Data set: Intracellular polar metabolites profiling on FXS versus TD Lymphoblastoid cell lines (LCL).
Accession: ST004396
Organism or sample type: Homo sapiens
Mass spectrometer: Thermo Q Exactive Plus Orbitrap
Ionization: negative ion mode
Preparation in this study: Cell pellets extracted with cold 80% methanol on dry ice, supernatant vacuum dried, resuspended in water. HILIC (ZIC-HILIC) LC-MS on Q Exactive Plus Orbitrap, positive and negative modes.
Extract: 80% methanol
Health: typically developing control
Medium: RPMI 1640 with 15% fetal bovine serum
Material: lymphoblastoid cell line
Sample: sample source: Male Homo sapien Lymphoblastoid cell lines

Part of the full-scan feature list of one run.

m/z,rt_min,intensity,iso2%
205.073,5.13,9.5e4,-
288.986,5.13,8.9e4,-
135.038,5.13,6.4e4,-
141.030,5.13,5.9e4,-
168.041,5.13,5.8e4,-
188.939,5.13,5.7e4,-
139.014,5.13,4.9e4,-
212.057,5.13,4.7e4,-
125.060,5.13,4.5e4,-
220.084,5.13,4.1e4,-
87.008,5.15,3.8e5,-
89.018,5.15,2.0e5,-
134.864,5.15,1.0e5,-
115.020,5.15,9.2e4,-
206.046,5.15,8.6e4,-
270.976,5.15,6.2e4,-
72.992,5.15,5.9e4,-
165.019,5.15,5.1e4,-
182.963,5.15,4.6e4,-
89.433,5.15,4.4e4,-
176.046,5.18,1.1e5,-
155.036,5.18,9.4e4,-
176.057,5.18,6.7e4,-
158.035,5.18,6.7e4,-
97.028,5.18,5.8e4,-
95.060,5.18,4.8e4,-
249.090,5.18,4.5e4,-
221.012,5.18,4.5e4,-
97.106,5.18,4.1e4,-
198.078,5.20,3.1e5,-
144.056,5.20,2.8e5,-
202.073,5.20,2.6e5,-
138.066,5.20,2.5e5,-
184.062,5.20,2.1e5,-
119.024,5.20,1.9e5,-
158.046,5.20,1.8e5,-
161.082,5.20,1.6e5,-
117.020,5.20,1.5e5,-
212.094,5.20,1.5e5,-
191.093,5.20,1.5e5,-
183.067,5.20,1.4e5,-
188.057,5.20,1.3e5,-
200.057,5.20,1.2e5,-
162.078,5.20,1.2e5,-
196.062,5.20,1.2e5,-
199.073,5.20,1.1e5,-
151.062,5.20,1.0e5,-
243.100,5.20,1.0e5,-
204.089,5.20,9.9e4,-
147.030,5.20,9.8e4,-
199.062,5.20,9.8e4,-
237.089,5.20,9.8e4,-
167.057,5.20,9.5e4,-
230.105,5.20,8.8e4,-
229.084,5.20,8.7e4,-
241.084,5.20,8.6e4,-
118.004,5.20,8.0e4,-
232.084,5.20,7.7e4,-
169.051,5.20,7.7e4,-
148.062,5.20,7.2e4,-
223.074,5.20,6.8e4,-
226.073,5.20,6.7e4,-
149.054,5.20,6.2e4,-
224.094,5.20,6.1e4,-
149.035,5.20,6.0e4,-
117.045,5.20,6.0e4,-
218.068,5.20,5.9e4,-
168.049,5.20,5.5e4,-
164.065,5.20,5.5e4,-
226.110,5.20,5.4e4,-
207.088,5.20,5.2e4,-
170.046,5.20,4.8e4,-
267.100,5.20,4.7e4,-
231.100,5.20,4.3e4,-
122.071,5.20,4.2e4,-
92.013,5.20,4.1e4,-
239.069,5.20,4.0e4,-
283.164,5.21,4.3e4,-
215.064,5.23,1.2e5,-
94.040,5.23,6.0e4,-
199.098,5.23,4.5e4,-
197.118,5.25,4.5e4,-
87.044,5.27,3.6e5,-
131.090,5.27,2.3e5,-
183.138,5.27,5.1e4,-
89.026,5.30,2.6e5,-
152.001,5.30,6.7e4,-
101.980,5.30,5.4e4,-
207.945,5.30,4.4e4,-
251.032,5.30,4.3e4,-
235.954,5.32,6.3e4,-
333.092,5.32,6.2e4,-
148.969,5.32,5.7e4,-
231.944,5.35,6.7e4,-
175.062,5.37,4.0e5,-
225.089,5.37,1.8e5,-
200.094,5.37,1.6e5,-
188.057,5.37,1.6e5,-
244.897,5.37,1.5e5,-
117.019,5.37,1.5e5,-
179.057,5.37,1.4e5,-
164.082,5.37,1.2e5,-
178.062,5.37,1.2e5,-
137.046,5.37,1.1e5,-
211.073,5.37,1.1e5,-
243.100,5.37,9.3e4,-
176.082,5.37,9.1e4,-
169.051,5.37,8.6e4,-
165.041,5.37,7.3e4,-
148.062,5.37,7.2e4,-
255.101,5.37,7.1e4,-
149.035,5.37,6.9e4,-
158.054,5.37,6.7e4,-
158.035,5.37,6.4e4,-
108.032,5.37,6.4e4,-
231.100,5.37,5.8e4,-
207.088,5.37,5.8e4,-
143.035,5.37,5.8e4,-
180.041,5.37,5.6e4,-
139.062,5.37,5.4e4,-
178.073,5.37,5.4e4,-
149.054,5.37,5.2e4,-
190.062,5.37,4.5e4,-
252.931,5.37,4.5e4,-
236.079,5.37,4.4e4,-
157.116,5.37,4.4e4,-
147.962,5.37,4.0e4,-
138.066,5.39,3.1e5,-
76.003,5.39,2.9e5,-
245.895,5.39,1.8e5,-
162.030,5.39,9.9e4,-
273.077,5.39,7.3e4,-
142.040,5.39,6.9e4,-
168.041,5.39,5.9e4,-
182.047,5.39,5.9e4,-
217.073,5.39,5.4e4,-
161.913,5.39,5.2e4,-
189.041,5.39,4.2e4,-
136.014,5.39,4.1e4,-
76.987,5.42,1.6e5,-
222.063,5.42,8.0e4,-
96.976,5.42,6.8e4,-
275.996,5.42,5.3e4,-
220.084,5.42,4.4e4,-
159.886,5.42,4.0e4,-
234.995,5.44,7.0e4,-
280.079,5.44,6.7e4,-
218.086,5.47,8.3e4,-
199.062,5.49,7.7e4,-
187.073,5.49,5.7e4,-
153.041,5.49,5.3e4,-
239.987,5.49,5.1e4,-
112.003,5.49,4.6e4,-
227.068,5.49,4.4e4,-
215.093,5.49,4.3e4,-
72.008,5.51,8.0e4,-
191.030,5.51,7.0e4,-
134.864,5.51,5.6e4,-
110.035,5.54,4.2e5,-
95.024,5.54,4.0e5,-
94.003,5.54,3.3e5,-
119.024,5.54,2.1e5,-
115.014,5.54,1.8e5,-
132.019,5.54,1.7e5,-
104.024,5.54,1.6e5,-
135.055,5.54,1.5e5,-
119.034,5.54,1.5e5,-
84.019,5.54,1.4e5,-
117.020,5.54,1.3e5,-
159.030,5.54,1.2e5,-
177.041,5.54,1.2e5,-
135.066,5.54,1.1e5,-
128.047,5.54,1.0e5,-
84.027,5.54,1.0e5,-
97.003,5.54,9.5e4,-
188.093,5.54,8.8e4,-
141.030,5.54,8.3e4,-
180.077,5.54,8.1e4,-
185.046,5.54,7.9e4,-
185.111,5.54,6.7e4,-
218.068,5.54,6.6e4,-
159.102,5.54,5.9e4,-
229.108,5.54,5.9e4,-
257.116,5.54,5.8e4,-
126.030,5.54,5.7e4,-
251.105,5.54,5.4e4,-
269.116,5.54,5.4e4,-
322.069,5.54,5.0e4,-
137.071,5.54,4.9e4,-
101.034,5.54,4.3e4,-
279.048,5.54,4.2e4,-
156.066,5.54,4.0e4,-
368.108,5.54,4.0e4,-
237.091,5.54,4.1e5,8
267.074,5.54,1.4e5,-
176.056,5.56,8.3e4,-
388.116,5.56,5.7e4,-
131.009,5.56,5.3e4,-
199.134,5.56,5.1e4,-
235.083,5.56,4.2e4,-
227.960,5.57,2.1e5,-
155.009,5.59,3.6e5,-
129.031,5.59,3.4e5,-
581.111,5.59,7.1e4,-
295.034,5.59,6.0e4,-
173.118,5.59,4.9e4,-
97.106,5.59,4.3e4,-
430.085,5.59,1.9e5,3
408.090,5.61,6.4e4,-
208.028,5.61,5.4e4,-
128.040,5.63,2.5e5,-
128.049,5.63,2.0e5,-
127.987,5.63,1.9e5,-
128.020,5.63,1.6e5,-
301.042,5.63,1.4e5,-
124.047,5.63,1.1e5,-
339.123,5.63,1.0e5,-
128.053,5.63,9.1e4,-
128.019,5.63,9.1e4,-
89.026,5.63,8.0e4,-
168.014,5.63,6.5e4,-
199.097,5.63,5.2e4,-
125.023,5.63,4.6e4,-
212.017,5.63,4.6e4,-
452.067,5.63,4.3e4,-
280.064,5.64,1.8e5,-
128.025,5.66,2.2e5,-
128.044,5.66,1.9e5,-
362.121,5.66,7.1e4,-
183.102,5.66,6.5e4,-
167.107,5.66,5.3e4,-
146.024,5.66,5.0e4,-
116.071,5.68,1.7e5,-
139.112,5.68,1.2e5,-
178.071,5.68,9.8e4,-
140.985,5.68,7.6e4,-
247.994,5.68,6.3e4,-
215.837,5.68,5.7e4,-
323.024,5.68,5.7e4,-
89.018,5.68,5.5e4,-
95.060,5.68,4.7e4,-
182.046,5.68,4.3e4,-
101.060,5.70,3.9e5,-
160.051,5.70,1.9e5,-
228.089,5.70,1.2e5,-
211.073,5.70,1.0e5,-
196.062,5.70,9.8e4,-
137.046,5.70,7.7e4,-
84.019,5.70,7.5e4,-
104.024,5.70,7.3e4,-
169.051,5.70,7.2e4,-
224.803,5.70,6.6e4,-
168.041,5.70,6.5e4,-
201.089,5.70,5.8e4,-
244.084,5.70,5.2e4,-
99.008,5.70,4.7e4,-
170.046,5.70,4.6e4,-
226.092,5.70,4.3e4,-
234.099,5.70,4.1e4,-
271.095,5.70,4.0e4,-
107.024,5.73,3.8e5,-
116.079,5.73,2.4e5,-
190.009,5.73,1.8e5,-
146.054,5.73,1.2e5,-
135.019,5.73,1.0e5,-
226.801,5.73,5.3e4,-
390.135,5.73,5.0e4,-
100.998,5.73,4.9e4,-
94.040,5.73,4.9e4,-
126.030,5.73,4.6e4,-
217.073,5.73,4.6e4,-
108.032,5.73,4.6e4,-
122.071,5.73,4.6e4,-
212.057,5.73,4.0e4,-
302.001,5.73,1.8e5,-
111.008,5.75,4.9e4,-
316.739,5.75,4.6e4,-
283.069,5.75,4.5e4,-
203.082,5.78,3.4e5,-
255.982,5.78,7.2e4,-
130.050,5.78,5.4e4,-
297.071,5.78,1.0e5,70
187.072,5.80,3.9e5,-
126.019,5.80,2.1e5,-
138.066,5.80,1.9e5,-
144.029,5.82,3.3e5,-
210.078,5.82,1.9e5,-
116.024,5.82,1.8e5,-
174.078,5.82,1.1e5,-
212.094,5.82,1.1e5,-
191.093,5.82,1.1e5,-
158.071,5.82,1.0e5,-
230.105,5.82,9.5e4,-
147.030,5.82,8.6e4,-
205.073,5.82,8.2e4,-
158.035,5.82,8.0e4,-
192.033,5.82,8.0e4,-
142.040,5.82,7.9e4,-
176.046,5.82,7.8e4,-
199.062,5.82,7.4e4,-
213.078,5.82,6.5e4,-
218.068,5.82,6.5e4,-
227.105,5.82,6.4e4,-
155.035,5.82,6.0e4,-
149.035,5.82,5.9e4,-
143.035,5.82,5.3e4,-
158.054,5.82,5.3e4,-
123.030,5.82,4.8e4,-
89.020,5.82,4.7e4,-
135.038,5.82,4.6e4,-
148.062,5.82,4.4e4,-
317.079,5.82,4.1e4,-
137.096,5.82,4.1e4,-
165.018,5.85,1.6e5,-
204.089,5.85,8.7e4,-
185.046,5.85,5.3e4,-
149.054,5.85,5.1e4,-
215.093,5.85,5.0e4,-
231.023,5.90,2.4e5,-
176.002,5.90,7.9e4,-
104.034,5.92,1.8e5,-
84.044,5.92,1.3e5,-
315.081,5.92,2.0e5,-
121.051,5.94,2.2e5,-
168.027,5.94,1.8e5,-
208.020,5.94,1.1e5,-
93.045,5.94,6.4e4,-
147.042,5.94,5.7e4,-
273.992,5.94,4.6e4,-
136.862,5.94,4.5e4,-
157.128,5.94,4.3e4,-
367.136,5.95,5.2e4,-
124.990,5.97,4.1e5,-
215.023,5.97,7.6e4,-
320.011,5.97,6.3e4,-
199.097,5.97,4.4e4,-
231.088,5.97,4.3e4,-
70.028,5.97,4.0e4,-
156.110,5.99,4.4e4,-
203.067,6.02,2.1e5,-
157.129,6.02,4.5e4,-
102.018,6.04,8.8e4,-
146.060,6.04,7.4e4,-
107.037,6.04,6.5e4,-
283.079,6.04,4.5e4,-
211.134,6.04,4.1e4,-
155.045,6.07,5.8e4,-
132.029,6.09,4.4e4,-
141.030,6.09,4.2e4,-
116.927,6.11,1.9e5,-
76.003,6.11,1.2e5,-
141.066,6.11,4.3e4,-
113.034,6.14,1.4e5,-
180.957,6.14,8.9e4,-
153.030,6.14,7.8e4,-
76.987,6.14,6.5e4,-
135.066,6.14,6.4e4,-
140.965,6.14,6.2e4,-
169.051,6.14,6.0e4,-
188.093,6.14,5.2e4,-
149.054,6.14,4.8e4,-
148.062,6.14,4.7e4,-
108.032,6.14,4.6e4,-
215.068,6.14,4.1e4,-
100.984,6.16,3.1e5,-
228.932,6.16,1.4e5,-
199.037,6.16,4.7e4,-
243.062,6.19,3.7e5,-
136.051,6.19,2.8e5,-
180.033,6.19,1.5e5,-
105.935,6.19,6.6e4,-
199.062,6.19,5.3e4,-
312.012,6.19,4.5e4,-
128.071,6.19,4.0e4,-
157.025,6.21,1.1e5,-
90.932,6.21,4.3e4,-
127.075,6.24,1.9e5,-
146.081,6.24,8.2e4,-
246.930,6.24,5.5e4,-
157.129,6.24,4.5e4,-
99.007,6.24,4.3e4,-
156.110,6.24,4.2e4,-
192.033,6.24,4.2e4,-
215.092,6.26,1.3e5,-
206.046,6.26,7.9e4,-
215.056,6.26,6.4e4,-
244.906,6.26,5.3e4,-
168.049,6.26,5.3e4,-
157.116,6.26,4.8e4,-
248.925,6.26,4.7e4,-
143.915,6.26,4.4e4,-
152.022,6.26,4.2e4,-
194.905,6.28,7.1e4,-
135.067,6.28,6.0e4,-
214.021,6.28,4.3e4,-
162.959,6.31,2.3e5,-
122.966,6.31,7.0e4,-
156.942,6.31,5.7e4,-
184.967,6.31,5.0e4,-
204.913,6.33,5.3e4,-
